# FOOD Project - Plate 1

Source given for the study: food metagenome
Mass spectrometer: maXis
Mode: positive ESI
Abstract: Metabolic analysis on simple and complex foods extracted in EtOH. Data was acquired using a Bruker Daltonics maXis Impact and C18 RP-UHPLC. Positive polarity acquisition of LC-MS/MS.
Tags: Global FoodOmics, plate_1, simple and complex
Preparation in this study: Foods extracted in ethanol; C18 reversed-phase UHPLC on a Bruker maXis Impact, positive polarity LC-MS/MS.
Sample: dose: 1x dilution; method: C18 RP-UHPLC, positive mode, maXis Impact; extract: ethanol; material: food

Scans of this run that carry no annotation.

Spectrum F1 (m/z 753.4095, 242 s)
idx	m/z	intensidade
1	753.4106	56
2	744.9069	41
3	744.4064	46
4	625.3644	52
5	624.8632	69
6	437.1936	32
7	338.1266	26
8	258.1028	72
9	240.0926	36
10	230.1083	75
11	229.1497	100
12	212.0983	31
13	197.1243	62
14	169.1302	94

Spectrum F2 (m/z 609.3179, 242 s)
idx	m/z	intensidade
1	585.3265	8
2	403.1879	8
3	346.1685	8
4	245.1225	10
5	231.1113	12
6	230.1084	100
7	217.1293	10
8	213.1549	14
9	213.0827	13
10	185.1611	17
11	183.1451	9
12	136.0731	17
13	133.0586	6
14	70.0658	12

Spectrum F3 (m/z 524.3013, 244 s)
idx	m/z	intensidade
1	514.3595	8
2	401.2777	9
3	371.1840	7
4	288.1965	9
5	277.1482	7
6	271.1704	7
7	258.1028	11
8	253.1597	4
9	250.1571	5
10	249.1542	30
11	240.0922	6
12	137.0765	10
13	136.0731	100
14	86.0959	12

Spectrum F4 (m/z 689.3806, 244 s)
idx	m/z	intensidade
1	689.3830	28
2	437.1926	16
3	393.2388	16
4	338.1265	18
5	326.1635	15
6	280.1588	28
7	229.1495	100
8	227.0975	20
9	209.0874	27
10	199.1032	25
11	197.1241	19
12	181.0933	16
13	169.1300	43
14	70.0657	14

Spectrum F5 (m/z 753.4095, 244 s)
idx	m/z	intensidade
1	753.4117	41
2	744.9062	28
3	744.4068	34
4	625.3628	43
5	624.8630	49
6	437.1930	26
7	338.1263	25
8	258.1022	67
9	240.0926	34
10	230.1083	64
11	229.1498	100
12	212.0983	31
13	197.1239	58
14	169.1297	90

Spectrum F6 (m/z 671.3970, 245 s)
idx	m/z	intensidade
1	475.2707	4
2	474.2683	28
3	473.2651	100
4	377.2176	5
5	376.2143	20
6	360.1834	6
7	342.1734	4
8	279.1642	7
9	245.1229	9
10	217.1288	7
11	199.1398	4
12	195.1086	3
13	171.1457	3
14	120.0788	4

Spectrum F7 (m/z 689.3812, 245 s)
idx	m/z	intensidade
1	689.3830	24
2	437.1931	21
3	409.1981	17
4	393.2395	16
5	338.1272	23
6	326.1634	15
7	280.1592	29
8	229.1496	100
9	227.0976	19
10	209.0874	27
11	199.1034	26
12	197.1240	21
13	169.1302	55
14	70.0656	16

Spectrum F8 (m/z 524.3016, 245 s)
idx	m/z	intensidade
1	514.3601	7
2	401.2780	8
3	371.1839	6
4	288.1967	8
5	277.1489	7
6	271.1707	7
7	258.1029	10
8	250.1573	5
9	249.1544	28
10	240.0922	5
11	137.0764	9
12	136.0731	100
13	119.0467	4
14	86.0958	12

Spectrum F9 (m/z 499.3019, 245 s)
idx	m/z	intensidade
1	328.1839	32
2	327.6829	70
3	314.1889	30
4	313.6855	56
5	313.1911	42
6	296.1649	29
7	265.1605	98
8	256.1707	34
9	240.1517	29
10	239.1449	73
11	231.1655	69
12	183.1453	60
13	86.0958	100
14	70.0659	53

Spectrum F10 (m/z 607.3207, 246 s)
idx	m/z	intensidade
1	365.2104	17
2	337.2163	27
3	244.0867	12
4	231.1100	11
5	230.1084	100
6	217.1285	12
7	213.1547	28
8	213.0827	15
9	185.1608	53
10	183.1455	15
11	155.0788	13
12	136.0730	21
13	86.0958	17
14	70.0657	15

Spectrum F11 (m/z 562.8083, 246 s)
idx	m/z	intensidade
1	555.3181	8
2	472.2813	10
3	455.2549	24
4	427.2614	13
5	358.2054	9
6	342.1736	30
7	246.1121	12
8	245.1087	100
9	217.1289	14
10	199.1399	44
11	195.1087	9
12	171.1459	43
13	120.0788	17
14	70.0656	12

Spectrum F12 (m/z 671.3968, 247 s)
idx	m/z	intensidade
1	475.2712	4
2	474.2682	28
3	473.2650	100
4	377.2177	4
5	376.2143	18
6	360.1832	5
7	342.1734	4
8	279.1638	7
9	245.1229	8
10	217.1288	6
11	199.1397	4
12	195.1087	3
13	171.1463	3
14	120.0789	4

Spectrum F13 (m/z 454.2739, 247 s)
idx	m/z	intensidade
1	425.2414	23
2	408.2148	14
3	341.1567	12
4	340.1538	73
5	339.1953	14
6	243.1029	15
7	230.1526	14
8	229.1498	100
9	226.1134	49
10	211.1395	15
11	198.1195	12
12	183.1452	17
13	86.0960	27
14	70.0658	31

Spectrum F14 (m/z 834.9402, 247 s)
idx	m/z	intensidade
1	834.9404	80
2	730.3602	16
3	625.3644	23
4	624.8629	31
5	422.1650	15
6	421.1620	64
7	293.1259	17
8	292.1227	100
9	275.0966	18
10	229.1497	69
11	197.1245	21
12	181.0935	41
13	169.1301	23
14	136.0732	69

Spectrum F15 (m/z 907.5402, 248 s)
idx	m/z	intensidade
1	907.5406	100
2	680.4011	25
3	679.3981	65
4	662.3721	8
5	651.4038	12
6	567.3187	18
7	566.3167	57
8	549.2906	7
9	538.3221	20
10	454.2371	10
11	453.2353	39
12	425.2412	7
13	340.1537	12
14	229.1495	6

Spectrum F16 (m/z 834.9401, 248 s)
idx	m/z	intensidade
1	834.9405	72
2	730.3601	15
3	625.3652	23
4	624.8633	29
5	421.1619	63
6	293.1258	17
7	292.1227	100
8	275.0966	18
9	258.1028	15
10	229.1497	69
11	197.1245	21
12	181.0935	44
13	169.1303	22
14	136.0732	68

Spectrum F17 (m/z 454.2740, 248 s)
idx	m/z	intensidade
1	425.2411	23
2	408.2154	14
3	341.1570	13
4	340.1537	69
5	339.1943	13
6	312.1609	11
7	243.1036	17
8	230.1528	13
9	229.1499	100
10	226.1136	52
11	211.1396	14
12	183.1456	16
13	86.0959	26
14	70.0656	29

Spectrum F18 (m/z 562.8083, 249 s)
idx	m/z	intensidade
1	472.2814	11
2	455.2537	23
3	427.2610	13
4	342.1735	28
5	246.1123	13
6	245.1087	100
7	217.1281	15
8	199.1397	43
9	195.1094	9
10	171.1458	43
11	136.0729	12
12	120.0790	13
13	86.0959	9
14	70.0658	15

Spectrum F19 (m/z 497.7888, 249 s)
idx	m/z	intensidade
1	453.2354	34
2	425.2411	20
3	341.1567	17
4	340.1543	91
5	312.1603	9
6	243.1035	12
7	230.1529	13
8	229.1500	100
9	226.1138	65
10	198.1196	14
11	173.1252	57
12	115.0846	9
13	86.0961	20
14	70.0657	18

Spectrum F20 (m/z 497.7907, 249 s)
idx	m/z	intensidade
1	453.2368	34
2	425.2426	18
3	341.1576	16
4	340.1552	87
5	243.1042	11
6	230.1539	15
7	229.1506	100
8	227.1167	9
9	226.1146	63
10	198.1202	14
11	173.1257	56
12	115.0854	9
13	86.0962	19
14	70.0659	18

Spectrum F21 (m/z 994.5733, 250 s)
idx	m/z	intensidade
1	994.5735	100
2	794.4615	40
3	767.4337	43
4	766.4304	100
5	749.4134	31
6	748.4205	39
7	654.3519	25
8	653.3488	70
9	636.3303	22
10	635.3380	32
11	567.3210	20
12	566.3186	63
13	453.2369	58
14	340.1549	36

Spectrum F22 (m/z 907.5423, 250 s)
idx	m/z	intensidade
1	907.5437	27
2	905.4589	46
3	736.3600	34
4	735.3568	71
5	679.4008	19
6	570.2805	16
7	566.3190	17
8	492.2435	28
9	491.2404	100
10	471.2144	15
11	326.1649	37
12	245.1240	16
13	227.0985	32
14	217.1296	15

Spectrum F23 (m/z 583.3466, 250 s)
idx	m/z	intensidade
1	461.7616	31
2	461.2609	58
3	447.2639	24
4	412.7346	24
5	404.7199	28
6	398.7382	34
7	376.2094	36
8	342.2318	50
9	342.2000	18
10	313.6862	22
11	211.1402	52
12	183.1461	100
13	86.0962	40
14	70.0660	40

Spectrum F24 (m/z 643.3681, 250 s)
idx	m/z	intensidade
1	643.3699	17
2	512.2762	9
3	399.1947	16
4	343.2352	20
5	342.2320	100
6	302.1439	15
7	284.1344	19
8	245.1815	16
9	245.1102	24
10	211.1403	59
11	183.1460	77
12	155.0791	58
13	127.0848	28
14	70.0658	11

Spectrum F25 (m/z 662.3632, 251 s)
idx	m/z	intensidade
1	584.3186	7
2	583.3158	20
3	497.3090	7
4	496.3060	23
5	455.2590	12
6	397.2391	23
7	355.1564	6
8	342.1767	12
9	298.1722	17
10	296.1929	6
11	246.1132	13
12	245.1101	100
13	199.1050	6
14	70.0662	7

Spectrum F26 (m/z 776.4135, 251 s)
idx	m/z	intensidade
1	726.4108	9
2	725.4090	21
3	707.3983	10
4	626.3419	11
5	584.3183	11
6	583.3151	32
7	455.2591	11
8	395.2603	9
9	331.1569	13
10	296.1931	14
11	246.1135	12
12	245.1101	100
13	230.1104	17
14	197.1259	9

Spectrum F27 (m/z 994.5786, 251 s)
idx	m/z	intensidade
1	994.5788	91
2	794.4656	41
3	767.4377	44
4	766.4348	100
5	749.4170	31
6	748.4242	40
7	699.3802	29
8	698.3771	69
9	654.3558	26
10	653.3522	74
11	635.3421	34
12	566.3215	68
13	453.2388	62
14	340.1566	40

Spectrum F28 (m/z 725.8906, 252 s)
idx	m/z	intensidade
1	624.3616	14
2	606.3509	8
3	584.3187	9
4	583.3148	25
5	525.2947	8
6	473.2705	8
7	455.2594	10
8	395.2594	7
9	342.1752	10
10	296.1921	14
11	246.1128	12
12	245.1102	100
13	230.1109	8
14	197.1259	9

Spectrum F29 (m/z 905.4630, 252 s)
idx	m/z	intensidade
1	905.4636	41
2	740.3867	14
3	736.3641	31
4	735.3604	69
5	570.2847	15
6	492.2462	29
7	491.2432	100
8	471.2163	16
9	326.1664	43
10	268.1623	15
11	245.1245	19
12	229.1515	9
13	227.0996	38
14	217.1306	16

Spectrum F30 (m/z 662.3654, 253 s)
idx	m/z	intensidade
1	584.3204	7
2	583.3171	19
3	497.3105	7
4	496.3075	23
5	455.2605	12
6	397.2403	25
7	342.1777	13
8	298.1731	19
9	296.1936	7
10	246.1143	12
11	245.1109	100
12	199.1058	7
13	197.1266	6
14	70.0666	9

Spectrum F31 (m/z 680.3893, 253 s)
idx	m/z	intensidade
1	658.8260	4
2	452.2455	8
3	424.2505	5
4	342.2346	5
5	340.1659	6
6	339.1628	36
7	312.1705	6
8	311.1683	34
9	294.1419	5
10	230.1555	13
11	229.1525	100
12	226.0800	5
13	86.0968	17
14	70.0663	3

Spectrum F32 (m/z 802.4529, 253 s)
idx	m/z	intensidade
1	583.3167	30
2	549.3174	18
3	496.3068	18
4	471.3232	43
5	397.2403	19
6	395.2614	24
7	331.1576	53
8	296.1939	52
9	230.1111	100
10	227.1001	17
11	226.1525	27
12	197.1265	35
13	169.1320	19
14	119.0807	20

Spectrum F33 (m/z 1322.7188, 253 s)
idx	m/z	intensidade
1	1322.7196	100
2	1079.6195	8
3	1078.6171	13
4	950.5602	7
5	926.4864	6
6	829.4268	12
7	828.4237	45
8	827.4200	99
9	584.3197	6
10	583.3171	20
11	497.3096	8
12	496.3075	28
13	455.2598	6
14	397.2400	17

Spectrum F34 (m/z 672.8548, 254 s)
idx	m/z	intensidade
1	583.3177	16
2	496.3073	26
3	473.2704	25
4	397.2410	43
5	369.2460	13
6	298.1727	52
7	296.1940	21
8	246.1143	14
9	245.1109	100
10	199.1060	39
11	197.1267	25
12	171.1111	28
13	169.1323	24
14	70.0662	15

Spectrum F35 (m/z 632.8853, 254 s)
idx	m/z	intensidade
1	511.2999	13
2	510.7981	22
3	461.2643	14
4	405.2244	12
5	404.7229	23
6	342.2349	44
7	213.1576	39
8	211.1423	31
9	186.1663	12
10	185.1632	100
11	183.1474	52
12	86.0969	29
13	72.0820	14
14	70.0663	21

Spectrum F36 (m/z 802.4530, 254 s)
idx	m/z	intensidade
1	583.3173	33
2	549.3167	18
3	471.3242	42
4	397.2406	19
5	395.2608	23
6	331.1576	53
7	296.1935	53
8	263.1364	18
9	230.1112	100
10	227.1001	19
11	226.1528	34
12	197.1269	38
13	169.1321	21
14	119.0808	22

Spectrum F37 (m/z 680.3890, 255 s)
idx	m/z	intensidade
1	658.8249	6
2	473.2704	12
3	454.2988	7
4	342.2283	8
5	341.2146	32
6	339.1620	26
7	311.1689	26
8	230.1552	13
9	229.1523	100
10	228.1316	50
11	227.1735	10
12	129.1016	9
13	86.0968	23
14	70.0667	7

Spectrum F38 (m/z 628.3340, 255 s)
idx	m/z	intensidade
1	583.3175	52
2	510.7983	21
3	404.7231	31
4	342.2352	39
5	227.1010	28
6	213.1579	36
7	211.1422	34
8	185.1631	100
9	183.1478	62
10	171.1476	28
11	150.0575	31
12	86.0968	38
13	72.0822	22
14	70.0667	33

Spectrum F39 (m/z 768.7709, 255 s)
idx	m/z	intensidade
1	647.3433	69
2	583.3185	65
3	471.3227	69
4	455.2617	50
5	360.1870	71
6	296.1927	100
7	263.1370	49
8	245.1221	55
9	227.0993	79
10	226.1526	67
11	217.1323	71
12	197.1265	95
13	129.1012	52
14	70.0665	48

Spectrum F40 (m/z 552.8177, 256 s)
idx	m/z	intensidade
1	514.3650	19
2	401.2823	20
3	371.1882	15
4	334.1725	9
5	288.1999	20
6	271.1737	12
7	258.1055	15
8	243.1315	11
9	221.0896	33
10	215.1372	11
11	194.0983	12
12	193.0952	100
13	136.0747	83
14	86.0968	30

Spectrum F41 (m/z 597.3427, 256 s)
idx	m/z	intensidade
1	593.3590	26
2	583.3170	27
3	497.3103	30
4	496.3071	100
5	455.2601	40
6	397.2402	83
7	342.1775	49
8	298.1731	65
9	297.1843	28
10	296.1932	22
11	227.1005	55
12	226.1163	48
13	116.0700	72
14	86.0970	29

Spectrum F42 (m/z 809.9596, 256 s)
idx	m/z	intensidade
1	809.9602	100
2	801.4561	51
3	800.9564	49
4	682.4149	31
5	681.9135	64
6	681.4116	76
7	437.1992	38
8	342.2347	62
9	338.1320	28
10	258.1054	85
11	240.0950	35
12	230.1111	67
13	197.1264	63
14	169.1320	81

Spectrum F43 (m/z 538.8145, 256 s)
idx	m/z	intensidade
1	371.1884	28
2	260.1933	23
3	258.1057	33
4	240.0947	17
5	230.1122	22
6	221.0897	15
7	197.1260	18
8	194.0980	14
9	193.0953	88
10	169.1322	28
11	136.0748	100
12	129.1012	33
13	86.0970	36
14	70.0669	18

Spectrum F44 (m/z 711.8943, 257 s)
idx	m/z	intensidade
1	698.3787	81
2	583.3154	84
3	455.2603	62
4	395.2620	40
5	342.1758	51
6	331.1572	45
7	296.1933	76
8	245.1121	100
9	230.1111	66
10	227.1008	70
11	226.1161	44
12	197.1257	51
13	120.0795	40
14	116.0700	47

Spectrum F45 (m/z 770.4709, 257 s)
idx	m/z	intensidade
1	770.4716	9
2	572.3370	6
3	475.2758	5
4	474.2733	32
5	473.2701	100
6	377.2212	3
7	376.2185	13
8	360.1873	3
9	342.1768	4
10	279.1670	3
11	245.1254	4
12	199.1419	9
13	197.1263	3
14	171.1474	3

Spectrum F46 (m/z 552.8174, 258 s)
idx	m/z	intensidade
1	514.3649	17
2	401.2821	20
3	371.1877	14
4	334.1719	9
5	288.1997	21
6	271.1734	12
7	258.1045	15
8	243.1311	11
9	221.0895	32
10	215.1366	11
11	194.0980	12
12	193.0952	100
13	136.0747	82
14	86.0969	30

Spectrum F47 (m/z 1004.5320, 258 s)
idx	m/z	intensidade
1	1004.5319	82
2	839.4556	18
3	807.4012	13
4	806.3976	28
5	736.3647	41
6	735.3616	92
7	570.2849	19
8	514.2957	17
9	492.2467	27
10	491.2438	100
11	471.2177	15
12	326.1671	30
13	245.1255	12
14	227.0998	22

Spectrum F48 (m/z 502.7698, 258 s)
idx	m/z	intensidade
1	471.2172	22
2	326.1667	22
3	270.1777	17
4	245.1258	53
5	227.1004	76
6	217.1311	67
7	199.1422	44
8	199.1059	35
9	171.1477	54
10	169.0957	27
11	166.0846	60
12	120.0800	100
13	72.0822	26
14	70.0663	18

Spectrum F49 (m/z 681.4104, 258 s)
idx	m/z	intensidade
1	681.4112	42
2	615.8648	8
3	559.3239	8
4	510.7972	12
5	367.2300	8
6	342.2348	19
7	310.2087	14
8	211.1420	14
9	198.1297	8
10	197.1265	71
11	183.1475	17
12	170.1351	11
13	169.1320	100
14	70.0665	14

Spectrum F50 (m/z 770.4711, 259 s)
idx	m/z	intensidade
1	770.4715	8
2	572.3370	6
3	475.2753	5
4	474.2730	32
5	473.2700	100
6	377.2216	3
7	376.2182	14
8	360.1870	4
9	342.1768	4
10	279.1668	4
11	245.1254	4
12	199.1418	10
13	197.1262	3
14	171.1474	4

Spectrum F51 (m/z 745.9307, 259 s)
idx	m/z	intensidade
1	745.9311	100
2	439.2501	27
3	393.2440	41
4	342.2346	93
5	326.1669	43
6	308.1570	31
7	280.1621	63
8	227.0998	43
9	211.1418	52
10	209.0898	51
11	199.1056	52
12	197.1261	30
13	183.1472	63
14	169.1319	51

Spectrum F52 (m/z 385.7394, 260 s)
idx	m/z	intensidade
1	298.2093	23
2	296.1936	14
3	217.1312	22
4	199.1419	100
5	197.1263	24
6	195.1104	17
7	171.1476	77
8	169.1317	20
9	132.1009	15
10	126.0540	15
11	120.0801	87
12	86.0967	19
13	72.0820	21
14	70.0664	29

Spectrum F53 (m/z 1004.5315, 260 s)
idx	m/z	intensidade
1	1004.5333	63
2	839.4561	16
3	806.3983	24
4	736.3652	38
5	735.3611	82
6	570.2854	19
7	514.2960	17
8	492.2466	28
9	491.2432	100
10	471.2178	16
11	326.1670	31
12	245.1257	13
13	227.1000	26
14	217.1316	13

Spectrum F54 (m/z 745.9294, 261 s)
idx	m/z	intensidade
1	745.9312	39
2	437.1976	66
3	409.2032	47
4	342.2344	40
5	338.1304	58
6	280.1622	28
7	229.1520	100
8	211.1420	27
9	209.0895	22
10	199.1057	24
11	197.1264	30
12	183.1476	32
13	169.1320	87
14	70.0663	24

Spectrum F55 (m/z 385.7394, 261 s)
idx	m/z	intensidade
1	298.2093	24
2	217.1315	20
3	199.1418	100
4	197.1271	24
5	195.1108	17
6	171.1476	80
7	169.1319	17
8	167.1160	12
9	132.1013	14
10	126.0537	13
11	120.0798	84
12	86.0971	19
13	72.0821	23
14	70.0665	33

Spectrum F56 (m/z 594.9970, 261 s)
idx	m/z	intensidade
1	473.2700	16
2	421.1662	22
3	292.1259	50
4	275.0992	13
5	254.1466	16
6	226.1522	15
7	197.1264	24
8	183.1473	22
9	181.0955	48
10	169.1316	30
11	136.0746	100
12	132.1010	20
13	86.0968	27
14	70.0661	34

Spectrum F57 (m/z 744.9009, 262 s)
idx	m/z	intensidade
1	686.3859	11
2	624.8667	12
3	550.2774	14
4	438.1984	15
5	437.1955	60
6	410.2040	11
7	409.2010	46
8	339.1318	10
9	338.1288	57
10	230.1538	13
11	229.1509	100
12	197.1252	19
13	169.1310	79
14	70.0659	15

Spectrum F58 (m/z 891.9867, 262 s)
idx	m/z	intensidade
1	891.9880	100
2	730.3631	20
3	681.9092	25
4	681.4083	30
5	422.1675	17
6	421.1645	72
7	342.2328	44
8	293.1270	16
9	292.1242	99
10	275.0977	17
11	197.1256	20
12	181.0943	38
13	169.1311	22
14	136.0739	61

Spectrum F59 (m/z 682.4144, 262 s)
idx	m/z	intensidade
1	567.3363	29
2	511.2960	36
3	510.7946	58
4	461.2611	28
5	404.7201	33
6	231.1665	84
7	213.1563	47
8	211.1404	42
9	197.1249	36
10	185.1623	100
11	183.1461	49
12	169.1313	59
13	86.0964	54
14	70.0662	28

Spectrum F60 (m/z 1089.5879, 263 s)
idx	m/z	intensidade
1	1089.5873	63
2	891.9879	39
3	891.4874	38
4	727.3959	25
5	726.8881	25
6	726.4097	38
7	725.4063	100
8	707.3954	39
9	626.3395	48
10	527.2726	21
11	395.2581	36
12	331.1549	38
13	296.1919	42
14	230.1091	35

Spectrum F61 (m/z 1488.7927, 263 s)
idx	m/z	intensidade
1	1488.7926	100
2	968.5602	1
3	473.2681	1

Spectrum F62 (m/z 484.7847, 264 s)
idx	m/z	intensidade
1	398.2395	23
2	397.2365	100
3	369.2423	21
4	298.1703	92
5	296.1910	38
6	280.1608	18
7	199.1040	38
8	197.1247	37
9	171.1098	22
10	169.1307	21
11	132.0999	19
12	120.0792	26
13	86.0961	16
14	70.0657	37

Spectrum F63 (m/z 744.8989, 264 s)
idx	m/z	intensidade
1	491.2396	22
2	437.1944	58
3	409.2001	46
4	338.1282	51
5	326.1654	26
6	265.1498	20
7	229.1504	100
8	227.0985	80
9	217.1292	21
10	199.1039	32
11	169.1306	76
12	166.0834	25
13	120.0794	22
14	70.0658	29

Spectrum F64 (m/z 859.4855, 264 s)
idx	m/z	intensidade
1	859.4872	100
2	850.9834	38
3	850.4811	37
4	731.4406	39
5	730.9389	45
6	615.8603	23
7	441.2986	34
8	437.1945	32
9	258.1035	68
10	240.0933	25
11	231.1662	30
12	230.1092	50
13	197.1250	38
14	169.1306	50

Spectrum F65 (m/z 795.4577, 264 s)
idx	m/z	intensidade
1	795.4592	100
2	441.2976	36
3	439.2469	25
4	393.2411	31
5	326.1640	37
6	308.1544	21
7	280.1602	40
8	231.1655	54
9	227.0983	30
10	211.1400	28
11	209.0881	25
12	199.1043	32
13	183.1459	28
14	86.0960	28

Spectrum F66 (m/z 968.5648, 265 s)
idx	m/z	intensidade
1	968.5655	38
2	593.3556	4
3	572.3346	7
4	497.3076	8
5	496.3046	30
6	475.2737	4
7	474.2711	28
8	473.2682	100
9	468.3102	5
10	398.2408	5
11	397.2379	23
12	376.2168	4
13	298.1712	9
14	296.1920	3

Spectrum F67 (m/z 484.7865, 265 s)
idx	m/z	intensidade
1	398.2411	25
2	397.2378	100
3	395.2587	17
4	369.2438	22
5	298.1714	88
6	296.1921	39
7	280.1619	20
8	199.1046	42
9	197.1258	41
10	171.1104	23
11	169.1310	23
12	132.1005	20
13	120.0795	27
14	70.0661	41

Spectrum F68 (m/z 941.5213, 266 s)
idx	m/z	intensidade
1	941.5224	100
2	882.9833	12
3	826.4427	13
4	825.9398	14
5	731.4426	15
6	730.9410	19
7	730.3641	18
8	617.2820	13
9	441.3004	23
10	421.1646	52
11	292.1245	64
12	231.1667	13
13	181.0944	21
14	136.0741	34

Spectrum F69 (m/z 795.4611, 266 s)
idx	m/z	intensidade
1	795.4622	100
2	441.3000	43
3	439.2482	25
4	393.2432	29
5	326.1659	35
6	308.1552	20
7	280.1609	42
8	231.1667	55
9	227.0993	28
10	211.1411	30
11	209.0887	27
12	199.1048	32
13	183.1467	29
14	86.0963	22

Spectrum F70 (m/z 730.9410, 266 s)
idx	m/z	intensidade
1	730.9425	56
2	672.9052	14
3	672.4033	17
4	616.3638	18
5	615.8622	26
6	559.8231	17
7	559.3214	24
8	511.2968	14
9	510.7954	21
10	310.2080	18
11	231.1670	24
12	211.1411	14
13	197.1256	79
14	169.1312	100

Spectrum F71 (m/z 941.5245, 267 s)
idx	m/z	intensidade
1	941.5247	100
2	826.4446	12
3	825.9427	12
4	731.4451	16
5	730.9434	19
6	730.3669	18
7	617.2848	13
8	441.3012	23
9	421.1660	51
10	292.1253	66
11	231.1674	13
12	197.1261	12
13	181.0951	23
14	136.0744	38

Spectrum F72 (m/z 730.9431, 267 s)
idx	m/z	intensidade
1	730.9446	44
2	672.4060	14
3	616.3653	17
4	615.8643	23
5	559.8240	15
6	559.3237	22
7	510.7967	19
8	310.2086	17
9	231.1678	23
10	211.1415	13
11	197.1263	70
12	183.1469	13
13	169.1318	100
14	70.0665	15

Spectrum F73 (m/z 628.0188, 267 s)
idx	m/z	intensidade
1	421.1661	36
2	293.1293	13
3	292.1259	72
4	275.0997	15
5	258.1052	13
6	231.1677	54
7	197.1261	19
8	183.1473	18
9	181.0953	57
10	169.1321	29
11	136.0745	100
12	118.0857	12
13	86.0967	41
14	70.0660	23

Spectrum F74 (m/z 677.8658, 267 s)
idx	m/z	intensidade
1	584.3164	17
2	583.3159	52
3	475.2154	22
4	455.2577	24
5	342.1778	29
6	326.1666	22
7	298.2098	17
8	249.1240	26
9	227.1002	62
10	199.1419	100
11	199.1048	31
12	171.1477	63
13	150.0570	43
14	72.0820	17

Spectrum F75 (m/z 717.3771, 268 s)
idx	m/z	intensidade
1	607.3362	12
2	584.3171	18
3	583.3163	47
4	508.2700	41
5	480.2749	11
6	455.2589	22
7	410.2060	14
8	409.2027	55
9	381.2080	30
10	342.1761	17
11	310.1354	24
12	246.1145	12
13	245.1102	100
14	169.1318	26

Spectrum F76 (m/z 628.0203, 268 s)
idx	m/z	intensidade
1	421.1676	39
2	293.1288	13
3	292.1263	75
4	275.0995	16
5	258.1043	13
6	231.1681	51
7	197.1260	22
8	183.1473	23
9	181.0954	60
10	169.1319	32
11	136.0749	100
12	118.0855	11
13	86.0968	46
14	70.0663	25

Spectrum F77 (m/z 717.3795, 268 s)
idx	m/z	intensidade
1	584.3210	22
2	583.3173	64
3	508.2709	25
4	496.3069	32
5	455.2603	29
6	409.2035	35
7	397.2409	31
8	358.1942	100
9	342.1780	24
10	298.1732	20
11	245.1115	67
12	227.1003	46
13	199.1060	31
14	169.1321	21

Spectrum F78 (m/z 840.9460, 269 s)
idx	m/z	intensidade
1	625.3665	31
2	624.3641	79
3	606.3546	38
4	584.3199	30
5	583.3170	74
6	525.2971	37
7	476.2190	26
8	475.2168	100
9	409.2039	28
10	395.2612	31
11	326.1674	53
12	296.1933	46
13	227.1003	97
14	199.1070	26

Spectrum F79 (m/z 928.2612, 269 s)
idx	m/z	intensidade
1	735.3649	23
2	492.2466	23
3	491.2444	69
4	489.2290	23
5	342.1808	25
6	341.1778	100
7	326.1672	50
8	265.1517	23
9	245.1125	87
10	244.1267	36
11	227.1002	87
12	217.1306	20
13	199.1060	32
14	70.0666	19

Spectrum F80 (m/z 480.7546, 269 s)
idx	m/z	intensidade
1	397.2415	10
2	298.1697	9
3	292.1266	22
4	199.1052	9
5	197.1271	9
6	181.0947	29
7	169.1307	9
8	137.0792	10
9	136.0746	100
10	119.0481	12
11	91.0545	9
12	86.0962	13
13	72.0821	8
14	70.0667	20

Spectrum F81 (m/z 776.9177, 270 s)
idx	m/z	intensidade
1	584.3201	20
2	583.3177	56
3	497.3107	16
4	496.3077	57
5	476.2197	18
6	475.2169	71
7	455.2610	23
8	397.2404	52
9	342.1779	17
10	326.1684	51
11	298.1734	38
12	249.1243	23
13	227.1006	100
14	199.1059	43

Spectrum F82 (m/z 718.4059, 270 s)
idx	m/z	intensidade
1	584.3192	14
2	583.3177	42
3	496.3072	31
4	455.2602	19
5	397.2401	38
6	359.1963	20
7	358.1935	100
8	342.1788	17
9	298.1738	25
10	243.1318	18
11	227.1005	52
12	199.1059	33
13	197.1271	16
14	70.0666	12

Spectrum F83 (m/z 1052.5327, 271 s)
idx	m/z	intensidade
1	1052.5333	65
2	887.4575	15
3	806.4016	24
4	736.3657	37
5	735.3630	83
6	570.2855	20
7	562.2964	17
8	492.2477	25
9	491.2449	100
10	471.2182	16
11	326.1674	35
12	245.1241	17
13	227.1001	29
14	217.1304	12

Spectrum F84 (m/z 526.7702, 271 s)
idx	m/z	intensidade
1	471.2190	15
2	326.1651	16
3	318.1773	12
4	247.1418	30
5	246.1297	13
6	245.1262	42
7	227.0994	50
8	219.1469	33
9	217.1310	38
10	199.1072	18
11	166.0843	39
12	120.0801	100
13	72.0818	20
14	70.0674	13

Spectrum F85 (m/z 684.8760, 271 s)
idx	m/z	intensidade
1	584.3198	21
2	583.3176	59
3	489.2329	26
4	455.2603	30
5	342.1780	26
6	340.1832	17
7	298.2092	21
8	263.1400	27
9	227.1005	55
10	199.1422	100
11	199.1067	26
12	171.1479	58
13	150.0571	31
14	86.0970	23

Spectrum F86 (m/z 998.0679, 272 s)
idx	m/z	intensidade
1	998.0688	100
2	843.4526	17
3	730.9481	15
4	535.2536	14
5	534.2502	51
6	441.3024	28
7	421.1677	13
8	405.2090	49
9	292.1265	12
10	277.1520	18
11	258.1061	34
12	249.1572	23
13	136.0747	12
14	101.0710	15

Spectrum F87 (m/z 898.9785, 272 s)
idx	m/z	intensidade
1	726.4139	41
2	725.4111	100
3	708.3993	19
4	707.4005	39
5	626.3438	36
6	584.3196	23
7	583.3175	67
8	489.2322	72
9	395.2608	23
10	340.1833	31
11	331.1577	31
12	296.1938	30
13	230.1112	31
14	227.1004	51

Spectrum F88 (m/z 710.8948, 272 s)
idx	m/z	intensidade
1	687.4302	18
2	686.4268	37
3	615.3932	17
4	491.2440	29
5	392.2434	13
6	326.1673	36
7	265.1517	17
8	245.1207	15
9	227.1000	100
10	217.1310	14
11	199.1064	29
12	166.0855	16
13	120.0805	18
14	70.0666	20

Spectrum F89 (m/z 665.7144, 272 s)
idx	m/z	intensidade
1	405.2091	42
2	292.1273	36
3	258.1063	55
4	249.1575	83
5	231.1686	90
6	227.1004	43
7	199.1414	52
8	197.1278	36
9	183.1477	46
10	169.1319	55
11	136.0755	96
12	101.0708	44
13	86.0969	100
14	70.0664	47

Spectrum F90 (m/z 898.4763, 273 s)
idx	m/z	intensidade
1	726.4136	40
2	725.4109	100
3	707.4001	40
4	626.3438	38
5	584.3195	26
6	583.3171	74
7	489.2321	74
8	395.2606	24
9	340.1830	32
10	331.1574	32
11	296.1935	33
12	263.1397	20
13	230.1111	35
14	227.1003	57

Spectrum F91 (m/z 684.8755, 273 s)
idx	m/z	intensidade
1	584.3214	23
2	583.3176	65
3	489.2320	27
4	455.2601	30
5	342.1783	29
6	340.1813	17
7	298.2092	17
8	263.1389	28
9	227.1004	63
10	199.1425	100
11	199.1063	29
12	171.1478	56
13	150.0574	35
14	86.0968	28
